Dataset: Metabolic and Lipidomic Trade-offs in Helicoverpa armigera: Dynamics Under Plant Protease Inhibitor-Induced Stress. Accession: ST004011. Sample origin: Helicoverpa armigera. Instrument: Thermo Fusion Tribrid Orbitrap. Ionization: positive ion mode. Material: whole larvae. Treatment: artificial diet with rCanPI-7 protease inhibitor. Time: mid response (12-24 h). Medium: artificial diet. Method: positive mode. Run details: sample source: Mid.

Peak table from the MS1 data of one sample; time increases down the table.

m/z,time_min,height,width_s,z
833.333,0.52,6.4e4,5,-
379.118,0.53,2.3e5,4,-
384.769,0.53,1.3e5,7,2
365.103,0.53,1.2e5,5,-
729.313,0.53,1.2e5,4,-
713.331,0.53,1.0e5,5,2
707.331,0.56,6.5e5,8,1
266.158,0.56,4.5e5,10,1
485.355,0.56,3.1e5,9,1
511.248,0.56,3.0e5,8,-
383.190,0.56,3.0e5,7,-
362.190,0.56,2.9e5,8,-
268.102,0.56,2.7e5,7,-
282.118,0.56,2.5e5,6,-
610.279,0.56,2.4e5,8,-
627.342,0.56,2.0e5,6,1
278.121,0.56,1.9e5,5,-
315.110,0.56,1.6e5,7,-
462.193,0.56,1.3e5,6,-
642.378,0.56,1.1e5,6,-
282.112,0.56,1.1e5,9,-
794.472,0.56,1.1e5,7,-
723.326,0.56,1.0e5,6,-
522.199,0.56,9.5e4,6,-
681.316,0.56,8.4e4,6,-
778.368,0.56,7.7e4,6,-
582.284,0.56,7.4e4,9,-
612.296,0.56,7.2e4,10,-
806.399,0.56,6.8e4,8,-
877.436,0.56,6.7e4,5,-
551.242,0.56,6.4e4,7,-
376.205,0.56,6.3e4,7,-
527.243,0.56,6.0e4,6,-
489.263,0.56,5.8e4,6,-
568.268,0.56,5.8e4,6,-
851.420,0.56,5.5e4,6,-
598.316,0.56,5.3e4,8,-
563.218,0.59,5.6e5,7,1
399.221,0.59,4.6e5,7,1
553.294,0.59,4.4e5,9,-
610.315,0.59,3.6e5,8,-
254.159,0.59,2.2e5,9,-
387.152,0.59,2.0e5,13,-
273.046,0.59,1.9e5,5,-
279.132,0.59,1.9e5,11,-
553.258,0.59,1.9e5,8,1
456.206,0.59,1.7e5,7,-
307.042,0.59,1.7e5,7,-
267.143,0.59,1.6e5,9,-
381.077,0.59,1.6e5,7,-
660.294,0.59,1.6e5,7,-
723.436,0.59,1.5e5,7,-
357.174,0.59,1.5e5,7,-
343.159,0.59,1.4e5,9,-
286.174,0.59,1.4e5,13,-
537.263,0.59,1.4e5,9,-
494.183,0.59,1.3e5,7,-
343.195,0.59,1.2e5,9,-
433.205,0.59,1.2e5,9,-
557.144,0.59,1.2e5,7,-
432.277,0.59,1.2e5,13,-
272.158,0.59,1.2e5,9,-
716.357,0.59,1.1e5,9,-
476.303,0.59,1.1e5,11,-
569.289,0.59,1.0e5,10,-
294.153,0.59,1.0e5,9,-
470.258,0.59,9.9e4,7,-
608.381,0.59,9.9e4,11,-
520.329,0.59,9.8e4,9,-
539.279,0.59,9.8e4,9,-
286.138,0.59,9.4e4,9,-
559.233,0.59,9.3e4,9,-
567.274,0.59,9.2e4,7,-
564.355,0.59,9.1e4,9,-
665.298,0.59,8.7e4,7,-
428.211,0.59,8.6e4,8,-
453.340,0.59,8.6e4,13,-
290.133,0.59,8.5e4,13,-
294.143,0.59,8.3e4,7,-
486.252,0.59,8.2e4,7,-
330.200,0.59,8.1e4,9,-
302.169,0.59,8.1e4,11,-
549.203,0.59,8.1e4,7,-
357.211,0.59,7.9e4,7,-
560.324,0.59,7.8e4,7,-
339.225,0.59,7.7e4,9,-
286.149,0.59,7.6e4,7,-
325.110,0.59,7.4e4,6,-
760.431,0.59,7.4e4,8,-
591.214,0.59,7.4e4,7,-
603.274,0.59,7.3e4,7,-
566.424,0.59,7.1e4,9,-
578.210,0.59,7.1e4,13,-
375.185,0.59,7.0e4,7,-
472.273,0.59,7.0e4,11,-
260.159,0.59,7.0e4,9,-
670.336,0.59,6.8e4,9,-
326.205,0.59,6.7e4,9,-
316.184,0.59,6.7e4,11,-
318.200,0.59,6.0e4,16,-
428.247,0.59,6.0e4,7,-
684.352,0.59,5.7e4,9,-
302.205,0.59,5.5e4,9,-
302.194,0.59,5.4e4,6,-
575.219,0.59,5.4e4,7,-
371.226,0.59,5.3e4,9,-
383.226,0.59,5.0e4,11,-
358.195,0.59,4.9e4,7,-
577.258,0.59,4.8e4,5,-
310.174,0.59,4.7e4,9,-
373.242,0.59,4.7e4,9,-
400.216,0.59,4.6e4,7,-
359.226,0.59,4.4e4,9,-
584.263,0.59,4.4e4,6,-
414.195,0.59,4.4e4,6,-
502.284,0.59,4.2e4,7,-
265.110,0.63,9.6e5,11,1
478.167,0.63,4.7e5,9,1
377.143,0.63,4.6e5,14,1
280.090,0.63,3.3e5,9,-
283.173,0.63,3.1e5,11,1
336.210,0.63,2.8e5,7,-
282.047,0.63,2.7e5,7,-
371.237,0.63,2.1e5,9,-
260.051,0.63,1.6e5,7,-
497.233,0.63,1.6e5,7,-
239.147,0.63,1.5e5,13,-
382.188,0.63,1.5e5,7,-
261.129,0.63,1.5e5,13,-
388.251,0.63,1.5e5,13,-
541.258,0.63,1.3e5,9,-
745.287,0.63,1.2e5,7,-
761.391,0.63,1.2e5,9,-
591.250,0.63,1.2e5,9,-
648.271,0.63,1.2e5,9,-
344.225,0.63,1.2e5,14,-
437.177,0.63,1.2e5,9,-
261.143,0.63,1.1e5,11,-
327.199,0.63,1.1e5,11,-
236.991,0.63,1.1e5,7,-
381.151,0.63,9.7e4,7,-
515.113,0.63,8.6e4,7,-
336.153,0.63,8.5e4,11,-
300.200,0.63,8.3e4,13,-
493.202,0.63,8.3e4,7,-
401.284,0.63,8.1e4,11,-
269.159,0.63,8.0e4,11,-
690.355,0.63,7.5e4,7,-
336.068,0.63,6.5e4,7,-
252.972,0.63,6.0e4,7,-
381.114,0.63,5.3e4,7,-
415.252,0.63,5.3e4,9,-
385.242,0.63,5.0e4,7,-
437.236,0.63,4.8e4,9,-
298.113,0.63,4.5e4,9,-
270.179,0.63,4.1e4,11,-
321.129,0.66,9.8e5,7,1
257.991,0.66,8.0e5,7,-
365.155,0.66,3.5e5,9,-
281.007,0.66,3.0e5,5,-
425.108,0.66,2.9e5,9,1
409.181,0.66,2.8e5,7,-
537.300,0.66,2.5e5,11,1
255.216,0.66,2.4e5,11,-
415.099,0.66,2.2e5,11,-
241.996,0.66,2.0e5,7,-
453.207,0.66,2.0e5,9,-
263.137,0.66,1.9e5,11,-
407.011,0.66,1.6e5,7,-
283.049,0.66,1.4e5,9,-
222.987,0.66,1.4e5,7,-
499.098,0.66,1.4e5,7,-
288.190,0.66,1.3e5,15,-
480.278,0.66,1.0e5,15,-
312.190,0.66,1.0e5,11,-
340.257,0.66,9.3e4,15,-
575.255,0.66,9.0e4,9,-
317.097,0.66,7.8e4,9,-
497.259,0.66,7.8e4,11,-
366.210,0.66,7.5e4,15,-
375.127,0.66,7.0e4,11,-
483.073,0.66,7.0e4,11,-
316.209,0.66,6.8e4,14,-
331.232,0.66,6.6e4,13,-
369.247,0.66,6.2e4,11,-
273.072,0.66,5.2e4,7,-
576.347,0.66,4.7e4,7,-
523.252,0.66,4.7e4,9,-
274.067,0.66,4.6e4,9,-
357.237,0.66,4.4e4,14,-
357.247,0.66,4.4e4,9,-
291.082,0.66,4.2e4,7,-
281.105,0.69,6.1e5,13,1
274.211,0.69,1.1e5,9,-
260.195,0.69,9.1e4,14,-
369.187,0.69,8.9e4,7,-
291.118,0.69,7.5e4,7,-
369.211,0.69,6.9e4,11,-
417.329,0.69,6.4e4,9,-
288.201,0.69,5.4e4,11,-
439.289,0.69,4.5e4,9,-
371.252,0.69,4.1e4,24,-
387.139,0.72,4.9e5,11,1
305.134,0.72,3.9e5,7,-
259.983,0.72,3.2e5,9,-
349.160,0.72,3.2e5,9,-
328.231,0.72,2.8e5,9,-
311.204,0.72,1.4e5,9,-
784.396,0.72,1.4e5,11,1
592.207,0.72,8.3e4,11,-
267.205,0.72,8.0e4,11,-
301.103,0.72,7.3e4,7,-
441.173,0.72,6.3e4,7,-
306.211,0.72,6.0e4,9,-
329.108,0.72,5.9e4,7,-
272.210,0.72,5.8e4,7,-
279.168,0.72,5.6e4,11,-
608.293,0.72,5.6e4,7,-
406.051,0.72,5.5e4,9,-
444.007,0.72,5.1e4,7,-
281.220,0.72,4.8e4,7,-
285.074,0.72,4.8e4,7,-
299.123,0.72,4.7e4,7,-
746.440,0.72,4.1e4,7,-
383.180,0.75,5.2e5,14,1
516.296,0.75,3.7e5,11,1
554.251,0.75,2.5e5,11,1
267.178,0.75,2.4e5,9,-
345.129,0.75,1.9e5,11,-
311.123,0.75,1.6e5,16,-
371.144,0.75,1.6e5,9,-
300.191,0.75,1.6e5,9,-
498.285,0.75,1.5e5,9,-
466.288,0.75,1.5e5,9,-
459.303,0.75,1.2e5,16,1
351.200,0.75,1.0e5,7,-
435.221,0.75,9.0e4,9,-
570.337,0.75,8.6e4,13,-
309.108,0.75,7.9e4,11,-
647.389,0.75,7.7e4,9,-
357.129,0.75,7.2e4,11,-
566.305,0.75,7.2e4,11,-
411.319,0.75,6.7e4,11,-
363.078,0.75,6.6e4,7,-
359.144,0.75,6.5e4,11,-
424.205,0.75,6.0e4,9,-
429.329,0.75,5.8e4,7,-
369.128,0.75,5.8e4,7,-
531.253,0.75,5.5e4,13,-
327.118,0.75,5.3e4,14,-
343.149,0.75,4.9e4,11,-
533.322,0.78,1.1e6,11,1
367.137,0.78,8.1e5,9,1
412.243,0.78,4.1e5,11,1
474.161,0.78,3.2e5,9,1
405.092,0.78,3.0e5,9,-
423.282,0.78,2.7e5,34,1
436.205,0.78,2.2e5,9,1
381.165,0.78,2.0e5,13,1
439.206,0.78,1.8e5,20,-
345.201,0.78,1.3e5,7,-
313.139,0.78,1.2e5,13,-
330.194,0.78,1.1e5,7,-
341.134,0.78,9.2e4,11,-
337.139,0.78,8.6e4,9,-
290.205,0.78,7.7e4,13,-
399.175,0.78,7.1e4,13,-
403.170,0.78,7.1e4,9,-
548.235,0.78,7.0e4,11,-
265.082,0.78,6.7e4,7,-
329.134,0.78,6.6e4,11,-
288.179,0.78,6.4e4,9,-
455.201,0.78,6.3e4,16,-
379.149,0.78,6.1e4,11,-
339.118,0.78,6.0e4,9,-
353.134,0.78,5.9e4,9,-
464.298,0.78,5.5e4,9,-
297.108,0.78,5.2e4,7,-
413.154,0.78,4.8e4,13,-
415.170,0.78,4.8e4,11,-
255.157,0.78,4.3e4,20,-
441.293,0.81,3.5e5,14,1
943.520,0.81,2.3e5,9,1
510.279,0.81,2.0e5,9,-
395.217,0.81,1.8e5,11,1
320.216,0.81,1.6e5,20,-
222.028,0.81,1.4e5,16,-
606.277,0.81,1.4e5,16,1
389.119,0.81,1.2e5,11,-
307.246,0.81,1.1e5,9,-
327.214,0.81,1.1e5,20,-
325.199,0.81,8.1e4,16,-
387.212,0.81,7.8e4,9,-
269.173,0.81,7.7e4,9,-
548.295,0.81,7.3e4,11,-
308.220,0.81,7.2e4,13,-
339.154,0.81,6.8e4,14,-
342.152,0.81,6.5e4,7,-
397.160,0.81,6.1e4,13,-
307.128,0.81,6.0e4,11,-
431.238,0.81,5.9e4,9,-
287.123,0.81,5.8e4,7,-
383.324,0.81,5.3e4,7,-
439.277,0.81,4.6e4,24,-
373.267,0.81,4.4e4,9,-
349.256,0.81,4.1e4,9,-
309.225,0.81,4.1e4,13,-
590.282,0.84,7.2e5,11,1
344.210,0.84,5.5e5,9,1
309.204,0.84,4.5e5,16,1
291.193,0.84,4.3e5,18,1
443.238,0.84,3.6e5,13,1
568.321,0.84,3.6e5,13,1
385.196,0.84,2.1e5,14,1
441.222,0.84,2.1e5,13,1
340.155,0.84,2.1e5,7,-
479.249,0.84,2.0e5,16,1
328.222,0.84,2.0e5,7,-
462.339,0.84,1.5e5,11,-
397.196,0.84,1.3e5,20,1
574.307,0.84,1.2e5,14,1
334.293,0.84,9.6e4,9,-
307.188,0.84,9.6e4,14,-
508.264,0.84,8.4e4,14,-
417.258,0.84,7.8e4,7,-
489.311,0.84,6.2e4,16,-
415.199,0.84,6.2e4,7,-
411.175,0.84,6.0e4,11,-
341.170,0.84,5.8e4,14,-
367.206,0.84,5.4e4,18,-
410.227,0.84,5.3e4,13,-
285.108,0.84,5.2e4,13,-
325.139,0.84,4.9e4,7,-
457.217,0.84,4.9e4,14,-
321.144,0.84,4.8e4,13,-
385.160,0.84,4.5e4,14,-
471.196,0.84,4.3e4,11,-
413.191,0.84,4.2e4,13,-
348.272,0.87,1.1e6,9,1
550.310,0.87,7.4e5,14,1
552.266,0.87,3.2e5,11,1
379.303,0.87,2.9e5,9,1
588.266,0.87,2.5e5,14,1
592.298,0.87,2.5e5,9,1
481.264,0.87,2.2e5,11,1
496.324,0.87,2.2e5,9,1
458.345,0.87,1.9e5,11,1
297.144,0.87,1.7e5,13,-
405.272,0.87,1.4e5,13,1
344.241,0.87,1.4e5,14,-
399.283,0.87,1.3e5,11,-
407.157,0.87,1.1e5,11,-
363.154,0.87,1.1e5,16,-
273.183,0.87,1.1e5,18,1
269.079,0.87,1.0e5,9,-
401.155,0.87,9.9e4,13,-
466.172,0.87,8.7e4,11,-
574.248,0.87,7.5e4,11,-
448.324,0.87,6.8e4,7,-
350.190,0.87,6.6e4,14,-
268.223,0.87,6.3e4,9,-
590.222,0.87,6.0e4,7,-
393.308,0.87,5.9e4,11,-
538.256,0.87,5.6e4,7,-
347.240,0.87,5.4e4,14,-
341.229,0.87,5.3e4,18,-
398.287,0.87,5.2e4,9,-
385.340,0.87,5.0e4,9,-
265.178,0.87,4.9e4,18,-
427.264,0.87,4.8e4,13,-
461.238,0.87,4.7e4,13,-
451.324,0.87,4.4e4,7,-
447.211,0.87,4.4e4,11,-
459.196,0.87,4.2e4,13,-
475.191,0.87,4.1e4,9,-
371.217,0.90,1.1e6,9,1
358.225,0.90,9.9e5,9,1
554.342,0.90,9.0e5,9,1
500.301,0.90,6.8e5,9,1
295.128,0.90,3.7e5,11,1
536.293,0.90,3.6e5,13,-
448.303,0.90,3.0e5,11,1
532.300,0.90,2.5e5,9,1
280.233,0.90,2.3e5,11,-
517.327,0.90,1.8e5,11,-
300.324,0.90,1.6e5,9,-
288.251,0.90,1.5e5,9,-
482.290,0.90,1.4e5,9,-
363.298,0.90,1.4e5,11,1
464.280,0.90,1.3e5,11,-
395.180,0.90,1.3e5,16,-
504.269,0.90,1.2e5,9,-
391.183,0.90,1.2e5,13,-
465.291,0.90,1.2e5,11,-
534.277,0.90,8.6e4,13,-
488.295,0.90,8.3e4,7,-
412.282,0.90,8.0e4,9,-
510.339,0.90,7.8e4,9,-
576.324,0.90,7.2e4,9,-
490.253,0.90,6.9e4,11,-
